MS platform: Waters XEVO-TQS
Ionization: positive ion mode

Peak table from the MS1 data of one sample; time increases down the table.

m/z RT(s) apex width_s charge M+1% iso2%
296.467 881 1.8e7 230 - - -
69.258 881 1.5e7 58 - - -
68.618 881 1.5e7 96 - - -
324.193 881 1.3e7 11 - - -
296.531 882 2.1e7 225 - - -
144.765 882 1.4e7 19 - - -
277.449 882 1.3e7 17 - - -
399.108 882 1.3e7 22 - - -
292.625 883 1.8e7 22 - - -
163.016 883 1.6e7 10 - - -
163.208 883 1.5e7 9 - - -
437.588 883 1.4e7 39 - - -
57.090 883 1.4e7 51 - - -
276.873 883 1.3e7 12 - - -
324.065 883 1.3e7 46 - - -
80.850 883 1.2e7 20 - - -
496.493 883 1.2e7 9 - - -
542.270 884 1.6e7 312 - - -
83.092 884 1.4e7 18 - - -
284.685 884 1.4e7 37 - - -
81.171 884 1.3e7 24 - - -
145.149 884 1.1e7 17 - - -
292.689 885 2.2e7 22 - - -
293.521 885 1.3e7 10 - - -
366.325 885 1.1e7 8 - - -
437.396 886 1.7e7 77 - - -
608.471 886 1.5e7 9 - - -
608.022 886 1.4e7 8 - - -
676.142 886 1.4e7 137 - - -
276.809 886 1.3e7 7 - - -
608.535 886 1.3e7 11 - - -
181.844 886 1.1e7 7 - - -
56.961 887 1.3e7 20 - - -
608.087 887 1.2e7 10 - - -
607.958 887 1.2e7 4 - - -
292.753 888 2.2e7 25 - - -
293.457 888 1.7e7 23 - - -
631.199 888 1.5e7 89 - - -
608.407 888 1.5e7 10 - - -
608.279 888 1.4e7 16 - - -
704.312 888 1.3e7 18 - - -
608.151 888 1.2e7 13 - - -
365.877 888 1.1e7 7 - - -
295.955 889 1.8e7 224 - - -
399.300 889 1.3e7 16 - - -
750.599 889 1.3e7 41 - - -
82.772 889 1.3e7 8 - - -
145.021 889 1.2e7 16 - - -
285.325 889 1.2e7 5 - - -
399.044 889 1.2e7 11 - - -
203.104 889 1.1e7 10 - - -
132.789 890 2.3e7 530 - - -
89.176 890 1.8e7 401 - - -
445.400 890 1.5e7 41 - - -
179.218 890 1.3e7 6 - - -
704.568 890 1.3e7 44 - - -
445.464 890 1.2e7 18 - - -
608.599 890 1.2e7 7 - - -
631.455 890 1.2e7 6 - - -
542.142 891 1.7e7 251 - - -
608.214 891 1.4e7 13 - - -
676.206 891 1.3e7 5 - - -
399.236 891 1.3e7 63 - - -
608.343 891 1.3e7 16 - - -
215.207 891 1.3e7 12 - - -
95.324 891 1.2e7 13 - - -
123.119 891 1.1e7 12 - - -
88.728 892 1.7e7 102 - - -
96.733 892 1.3e7 18 - - -
88.600 892 1.2e7 10 - - -
57.025 893 1.4e7 90 - - -
145.213 893 1.2e7 19 - - -
285.261 894 1.3e7 76 - - -
109.222 894 1.3e7 11 - - -
393.409 894 1.2e7 10 - - -
444.952 894 1.2e7 10 - - -
203.040 894 1.2e7 13 - - -
71.308 895 1.5e7 31 - - -
324.129 895 1.3e7 23 - - -
147.070 895 1.2e7 14 - - -
56.769 895 1.2e7 9 - - -
496.365 896 1.4e7 23 - - -
285.069 896 1.4e7 27 - - -
179.026 896 1.4e7 16 - - -
285.005 896 1.1e7 22 - - -
163.016 897 1.5e7 20 - - -
162.760 897 1.4e7 19 - - -
528.505 897 1.4e7 20 - - -
70.603 897 1.3e7 25 - - -
162.696 897 1.2e7 14 - - -
215.335 897 1.2e7 27 - - -
576.779 897 1.1e7 9 - - -
496.557 898 1.5e7 6 - - -
704.247 898 1.4e7 6 - - -
365.877 898 1.4e7 15 - - -
445.016 898 1.3e7 5 - - -
119.084 898 1.2e7 10 - - -
496.044 898 1.2e7 11 - - -
123.055 898 1.2e7 16 - - -
148.479 899 1.8e7 38 - - -
